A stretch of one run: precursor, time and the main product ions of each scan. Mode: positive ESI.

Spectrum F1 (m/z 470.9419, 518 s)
#1 116.054(100)
#2 172.116(88)
#3 173.117(36)
#4 288.031(23)
#5 469.384(23)
#6 155.101(16)
#7 268.019(16)
#8 128.055(15)
#9 125.032(15)
#10 282.895(15)
#11 268.964(14)
#12 417.898(13)
#13 128.149(13)
#14 385.185(12)
#15 101.009(12)
#16 255.071(11)
#17 286.023(11)
#18 96.922(11)
#19 140.116(11)
#20 142.858(11)
#21 287.041(11)
#22 118.049(11)

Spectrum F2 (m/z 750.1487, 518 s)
#1 709.376(100)
#2 711.377(49)
#3 710.384(46)
#4 685.438(25)
#5 693.351(23)
#6 712.381(22)
#7 686.441(15)
#8 489.197(8)
#9 653.305(7)
#10 447.326(6)
#11 694.354(5)
#12 695.349(5)
#13 487.182(5)
#14 471.173(5)
#15 628.200(5)
#16 375.976(4)
#17 666.559(4)
#18 551.319(4)
#19 351.094(4)
#20 488.183(4)
#21 711.510(4)

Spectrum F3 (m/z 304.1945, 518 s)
#1 212.239(100)
#2 97.007(39)
#3 167.997(34)
#4 164.142(30)
#5 185.107(25)
#6 142.133(21)
#7 302.166(19)
#8 262.134(18)
#9 218.065(10)

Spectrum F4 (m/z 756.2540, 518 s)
#1 686.439(100)
#2 712.382(73)
#3 685.437(67)
#4 711.378(46)
#5 687.432(28)
#6 713.383(25)
#7 753.958(22)
#8 696.348(21)
#9 158.962(20)
#10 427.291(19)
#11 647.452(19)
#12 242.936(18)
#13 416.252(18)
#14 423.261(18)
#15 360.071(18)
#16 406.969(18)
#17 605.404(17)
#18 710.374(17)
#19 697.538(17)
#20 420.893(16)
#21 714.344(16)
#22 256.128(16)

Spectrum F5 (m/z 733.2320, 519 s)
#1 688.450(100)
#2 561.330(84)
#3 562.362(84)
#4 731.526(80)
#5 673.475(79)
#6 573.878(70)
#7 674.478(69)
#8 691.338(64)
#9 491.235(62)
#10 205.089(61)
#11 259.136(61)
#12 333.069(60)
#13 279.089(56)
#14 530.398(56)
#15 440.207(55)
#16 605.449(54)
#17 130.155(52)
#18 200.948(52)
#19 449.212(52)
#20 600.093(52)
#21 601.186(52)
#22 731.478(52)

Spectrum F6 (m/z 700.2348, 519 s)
#1 256.134(100)
#2 640.454(68)
#3 416.203(68)
#4 528.333(67)
#5 274.144(55)
#6 320.151(53)
#7 228.138(45)
#8 641.459(42)
#9 246.150(42)
#10 226.955(28)
#11 529.333(28)
#12 588.345(25)
#13 165.057(21)
#14 360.137(20)
#15 302.135(20)
#16 472.264(15)
#17 642.453(15)
#18 229.126(14)
#19 201.131(14)
#20 292.156(14)
#21 284.125(13)
#22 317.174(13)

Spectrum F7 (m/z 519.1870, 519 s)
#1 407.239(100)
#2 517.370(38)
#3 408.246(29)
#4 295.110(28)
#5 516.359(20)
#6 483.559(18)
#7 251.047(18)
#8 226.947(17)
#9 296.120(16)
#10 241.023(14)
#11 208.084(13)
#12 409.245(13)
#13 129.985(13)
#14 149.043(13)
#15 172.871(13)
#16 284.031(12)
#17 407.314(12)
#18 453.074(11)
#19 517.090(11)
#20 516.407(10)
#21 514.717(10)
#22 252.044(10)

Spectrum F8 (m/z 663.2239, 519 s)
#1 495.264(100)
#2 439.202(55)
#3 551.326(43)
#4 383.140(42)
#5 327.079(26)
#6 552.331(24)
#7 661.456(24)
#8 496.267(23)
#9 497.267(15)
#10 607.387(14)
#11 384.164(13)
#12 328.082(12)
#13 384.134(12)
#14 440.212(12)
#15 251.041(11)
#16 158.963(10)
#17 608.398(9)
#18 471.090(8)
#19 307.108(8)
#20 176.787(7)
#21 199.141(6)
#22 135.169(6)

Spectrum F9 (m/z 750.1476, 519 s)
#1 709.377(100)
#2 711.376(48)
#3 710.382(43)
#4 712.382(19)
#5 693.349(10)
#6 695.343(9)
#7 685.434(9)
#8 694.348(9)
#9 686.435(7)
#10 387.213(5)
#11 712.158(5)
#12 655.316(4)
#13 713.389(4)

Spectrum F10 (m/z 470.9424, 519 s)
#1 172.114(100)
#2 116.053(51)
#3 173.125(29)
#4 469.373(25)
#5 137.024(22)
#6 270.030(22)
#7 132.991(18)
#8 118.047(16)
#9 286.048(16)
#10 128.142(15)
#11 468.113(15)
#12 469.385(15)
#13 268.016(14)
#14 125.928(14)
#15 184.880(14)
#16 105.108(13)
#17 158.967(13)
#18 383.208(13)
#19 336.803(12)
#20 227.121(11)
#21 218.068(11)
#22 252.041(11)

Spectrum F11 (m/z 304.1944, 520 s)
#1 212.239(100)
#2 213.240(43)
#3 145.035(31)
#4 140.060(30)
#5 302.169(28)
#6 140.090(8)
#7 214.815(8)
#8 274.160(6)

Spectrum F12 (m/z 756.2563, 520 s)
#1 711.378(100)
#2 712.387(75)
#3 713.383(67)
#4 685.437(37)
#5 686.441(33)
#6 695.348(24)
#7 687.429(23)
#8 753.616(17)
#9 696.341(16)
#10 459.105(14)
#11 605.880(14)
#12 424.782(14)
#13 473.255(14)
#14 605.405(14)
#15 331.156(14)
#16 720.981(13)
#17 256.134(13)
#18 321.162(12)
#19 647.502(12)
#20 714.394(12)
#21 317.056(12)
#22 370.961(12)

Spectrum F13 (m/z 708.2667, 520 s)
#1 495.268(100)
#2 551.330(81)
#3 383.137(61)
#4 607.397(46)
#5 663.440(40)
#6 439.194(37)
#7 552.331(32)
#8 608.394(31)
#9 705.485(29)
#10 201.087(26)
#11 158.968(25)
#12 382.207(25)
#13 478.809(24)
#14 269.085(23)
#15 622.418(22)
#16 441.189(22)
#17 233.129(21)
#18 238.078(21)
#19 306.308(21)
#20 210.066(20)
#21 363.250(20)
#22 643.417(20)

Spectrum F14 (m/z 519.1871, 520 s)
#1 407.238(100)
#2 408.246(43)
#3 295.117(18)
#4 517.371(15)
#5 409.241(11)
#6 268.009(6)
#7 463.296(6)
#8 330.050(5)
#9 184.891(5)
#10 340.307(5)
#11 339.280(5)
#12 256.797(4)
#13 308.045(4)
#14 317.733(4)
#15 98.068(4)
#16 158.968(4)
#17 407.812(4)
#18 298.354(4)
#19 154.059(4)
#20 408.154(4)
#21 407.057(4)

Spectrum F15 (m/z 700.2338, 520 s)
#1 320.147(100)
#2 588.353(92)
#3 528.330(86)
#4 640.453(68)
#5 246.151(57)
#6 256.133(46)
#7 274.145(40)
#8 228.139(38)
#9 173.059(36)
#10 641.452(33)
#11 416.203(30)
#12 202.135(28)
#13 201.128(28)
#14 529.328(27)
#15 292.154(26)
#16 158.964(25)
#17 165.056(20)
#18 302.136(19)
#19 312.306(19)
#20 476.226(19)
#21 219.140(19)
#22 417.201(18)

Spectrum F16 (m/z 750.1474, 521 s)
#1 709.378(100)
#2 711.379(69)
#3 710.382(47)
#4 712.382(28)
#5 693.349(24)
#6 695.359(12)
#7 694.350(9)
#8 685.435(9)
#9 654.315(6)
#10 653.318(5)
#11 713.379(5)

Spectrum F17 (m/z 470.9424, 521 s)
#1 172.116(100)
#2 116.054(48)
#3 268.025(23)
#4 469.394(18)
#5 103.130(16)
#6 173.120(14)
#7 172.155(13)
#8 317.123(13)
#9 182.886(13)
#10 117.058(12)
#11 266.168(11)
#12 269.994(11)
#13 468.401(11)
#14 261.880(10)
#15 286.026(10)
#16 267.091(10)
#17 218.074(9)
#18 129.983(9)
#19 258.036(8)
#20 469.263(8)
#21 301.222(8)
#22 429.326(5)

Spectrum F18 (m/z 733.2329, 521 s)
#1 561.342(100)
#2 158.964(77)
#3 621.353(74)
#4 688.449(74)
#5 673.452(63)
#6 449.219(60)
#7 663.468(57)
#8 177.094(51)
#9 251.088(50)
#10 689.442(47)
#11 698.600(44)
#12 496.272(43)
#13 316.864(42)
#14 655.417(42)
#15 730.532(41)
#16 279.083(41)
#17 252.092(40)
#18 308.989(39)
#19 562.332(39)
#20 161.018(38)
#21 207.057(38)
#22 243.952(38)

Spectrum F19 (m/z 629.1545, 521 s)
#1 626.400(100)
#2 612.295(82)
#3 142.067(76)
#4 158.963(76)
#5 130.162(71)
#6 386.175(71)
#7 407.238(71)
#8 606.071(71)
#9 136.110(67)
#10 626.456(67)
#11 236.068(65)
#12 191.997(64)
#13 491.209(64)
#14 343.133(62)
#15 155.074(61)
#16 255.055(61)
#17 513.679(60)
#18 253.066(58)
#19 335.201(58)
#20 604.548(58)
#21 269.027(56)
#22 449.303(56)

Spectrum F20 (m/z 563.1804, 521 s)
#1 561.362(100)
#2 226.947(83)
#3 282.290(56)
#4 561.401(54)
#5 560.397(48)
#6 153.095(42)
#7 427.353(42)
#8 281.284(39)
#9 377.170(38)
#10 207.137(37)
#11 560.435(37)
#12 487.326(36)
#13 527.337(36)
#14 560.498(36)
#15 174.019(35)
#16 275.767(34)
#17 158.968(33)
#18 298.297(31)
#19 361.129(30)
#20 532.362(30)
#21 532.417(29)
#22 433.294(28)

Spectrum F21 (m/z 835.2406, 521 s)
#1 173.078(100)
#2 226.952(25)
#3 174.082(23)
#4 831.581(22)
#5 520.358(22)
#6 362.917(21)
#7 832.594(20)
#8 172.111(19)
#9 176.118(16)
#10 430.908(15)
#11 833.602(15)
#12 320.866(14)
#13 160.106(13)
#14 174.131(13)
#15 122.964(13)
#16 256.130(13)
#17 385.315(12)
#18 145.888(12)
#19 607.238(12)
#20 170.102(11)
#21 178.155(11)
#22 269.242(11)

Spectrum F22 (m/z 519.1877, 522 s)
#1 407.240(100)
#2 408.243(38)
#3 517.371(23)
#4 295.117(21)
#5 463.303(10)
#6 296.120(8)
#7 409.254(7)
#8 277.113(7)
#9 405.814(7)
#10 512.624(6)
#11 358.031(6)
#12 96.885(6)
#13 150.980(5)
#14 340.940(5)
#15 361.115(5)
#16 115.024(5)
#17 185.896(5)
#18 503.111(5)
#19 516.204(5)
#20 313.195(5)
#21 147.138(4)
#22 220.081(4)

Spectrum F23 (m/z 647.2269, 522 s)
#1 535.327(100)
#2 423.199(74)
#3 537.329(47)
#4 424.202(39)
#5 645.501(38)
#6 517.307(34)
#7 121.014(30)
#8 226.954(25)
#9 405.186(24)
#10 536.328(23)
#11 172.116(18)
#12 176.079(18)
#13 518.328(18)
#14 284.263(18)
#15 631.188(17)
#16 107.966(17)
#17 333.190(17)
#18 511.773(17)
#19 618.497(16)
#20 645.221(16)
#21 177.097(16)
#22 601.441(15)

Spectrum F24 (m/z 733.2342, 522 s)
#1 562.344(100)
#2 673.454(78)
#3 449.220(77)
#4 233.081(64)
#5 688.436(62)
#6 561.340(56)
#7 158.965(51)
#8 675.481(47)
#9 674.463(45)
#10 458.871(40)
#11 582.455(39)
#12 665.578(37)
#13 130.840(36)
#14 503.387(36)
#15 262.080(36)
#16 730.519(36)
#17 268.192(34)
#18 450.257(34)
#19 616.954(34)
#20 265.961(32)
#21 641.309(32)
#22 217.085(32)

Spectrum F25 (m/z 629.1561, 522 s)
#1 122.097(100)
#2 627.415(99)
#3 184.113(84)
#4 563.367(82)
#5 384.300(74)
#6 164.087(73)
#7 357.141(71)
#8 268.955(64)
#9 365.161(64)
#10 598.906(64)
#11 207.066(62)
#12 598.385(61)
#13 599.403(61)
#14 307.127(60)
#15 318.269(58)
#16 616.959(58)
#17 521.372(57)
#18 390.316(53)
#19 463.954(53)
#20 181.052(51)
#21 242.212(51)
#22 519.388(49)

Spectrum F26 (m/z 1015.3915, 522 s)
#1 519.366(100)
#2 520.372(38)
#3 521.379(13)
#4 685.442(10)
#5 903.585(8)
#6 275.262(8)
#7 362.178(8)
#8 377.278(8)
#9 903.646(8)
#10 390.934(7)
#11 197.980(7)
#12 357.100(7)
#13 464.881(7)
#14 890.092(7)
#15 373.126(6)
#16 408.248(6)
#17 840.590(6)
#18 909.915(6)
#19 306.179(6)
#20 395.837(6)
#21 196.798(6)
#22 319.087(6)

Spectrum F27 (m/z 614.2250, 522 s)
#1 502.313(100)
#2 390.188(43)
#3 606.592(20)
#4 611.924(17)
#5 186.021(16)
#6 612.488(15)
#7 598.175(15)
#8 372.172(14)
#9 477.048(14)
#10 610.333(14)
#11 374.215(14)
#12 503.320(13)
#13 525.292(13)
#14 612.424(12)
#15 223.117(12)
#16 578.279(12)
#17 344.381(12)
#18 416.687(12)
#19 445.288(12)
#20 391.119(12)
#21 238.066(11)
#22 504.362(11)

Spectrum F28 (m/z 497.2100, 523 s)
#1 109.064(100)
#2 153.049(93)
#3 181.055(69)
#4 495.577(61)
#5 495.349(55)
#6 231.101(48)
#7 494.550(47)
#8 208.087(43)
#9 384.238(43)
#10 185.135(42)
#11 158.968(39)
#12 196.131(39)
#13 233.796(39)
#14 330.170(39)
#15 144.160(38)
#16 150.101(36)
#17 172.119(36)
#18 125.055(35)
#19 283.797(35)
#20 293.208(34)
#21 401.145(34)
#22 180.988(33)

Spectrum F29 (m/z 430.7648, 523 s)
#1 158.963(100)
#2 313.307(35)
#3 158.017(34)
#4 102.092(33)
#5 116.053(31)
#6 312.304(30)
#7 248.810(29)
#8 156.976(25)
#9 386.265(25)
#10 311.294(25)
#11 322.166(25)
#12 184.115(22)
#13 374.269(22)
#14 421.221(22)
#15 309.003(22)
#16 425.279(18)
#17 394.677(16)
#18 366.223(11)
#19 365.656(9)
#20 430.759(7)

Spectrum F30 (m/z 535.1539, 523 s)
#1 533.328(100)
#2 487.327(81)
#3 177.018(80)
#4 107.972(71)
#5 159.005(70)
#6 533.375(70)
#7 295.184(68)
#8 149.132(62)
#9 532.356(62)
#10 299.061(61)
#11 137.130(59)
#12 158.959(59)
#13 219.174(57)
#14 184.888(52)
#15 504.335(52)
#16 473.360(51)
#17 176.991(49)
#18 495.303(49)
#19 180.103(46)
#20 181.122(46)
#21 201.163(46)
#22 231.783(46)

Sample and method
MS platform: maXis
Study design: Spectral library of NIH Natural Product Library compounds, each acquired as a single pure compound at 10 µM in methanol by LC-MS/MS. There is no biological comparison; the runs serve as reference spectra.
Method: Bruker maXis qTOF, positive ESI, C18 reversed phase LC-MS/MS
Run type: standard
Material: natural product library compound MLS001141399
Project: NIH Natural Products Library
